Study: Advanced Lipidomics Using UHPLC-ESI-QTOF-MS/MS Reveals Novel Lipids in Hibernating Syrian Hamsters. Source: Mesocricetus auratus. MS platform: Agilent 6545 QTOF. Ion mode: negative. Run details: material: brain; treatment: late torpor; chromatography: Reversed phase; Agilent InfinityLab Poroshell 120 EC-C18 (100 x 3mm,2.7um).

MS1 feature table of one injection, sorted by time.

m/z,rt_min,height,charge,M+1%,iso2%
1056.570,11.82,3.4e3,-,-,-
922.662,11.82,2.6e3,1,69,-
240.060,11.82,2.0e3,-,-,-
900.639,11.82,1.9e3,-,-,-
583.380,11.82,1.1e3,-,-,-
221.153,11.82,9.9e2,-,-,-
418.325,11.82,7.3e2,-,-,-
425.362,11.82,4.0e3,1,32,-
875.656,11.82,3.6e3,1,57,-
813.537,11.82,2.1e3,-,-,-
806.625,11.82,1.7e3,1,61,-
856.641,11.82,1.5e3,-,-,-
954.686,11.82,1.3e3,-,-,-
722.637,11.82,1.3e3,-,-,-
212.063,11.82,1.2e3,-,-,-
440.381,11.82,1.1e3,-,-,-
602.342,11.82,9.5e2,-,-,-
653.497,11.83,1.4e3,-,-,-
675.602,11.83,1.2e3,-,-,-
952.723,11.84,1.7e3,1,67,-
1636.231,11.84,1.6e3,1,93,-
1144.899,11.84,1.5e3,-,-,-
944.641,11.84,1.4e3,-,-,-
682.535,11.84,1.2e3,-,-,-
879.579,11.84,1.1e3,-,-,-
1606.252,11.84,9.7e2,-,-,-
1116.868,11.85,3.9e3,1,85,57
898.675,11.85,3.9e3,1,53,-
508.356,11.85,3.8e3,-,-,-
1646.296,11.85,3.8e3,1,109,69
1124.835,11.85,3.7e3,1,71,33
1076.837,11.85,3.6e3,1,75,33
1164.868,11.85,3.5e3,1,73,30
934.664,11.85,3.5e3,1,48,-
1130.883,11.85,3.5e3,1,63,32
1054.885,11.85,3.5e3,1,70,-
1090.850,11.85,3.2e3,1,66,33
1110.821,11.85,3.2e3,1,62,-
870.661,11.85,2.9e3,-,-,-
956.702,11.85,2.7e3,1,57,-
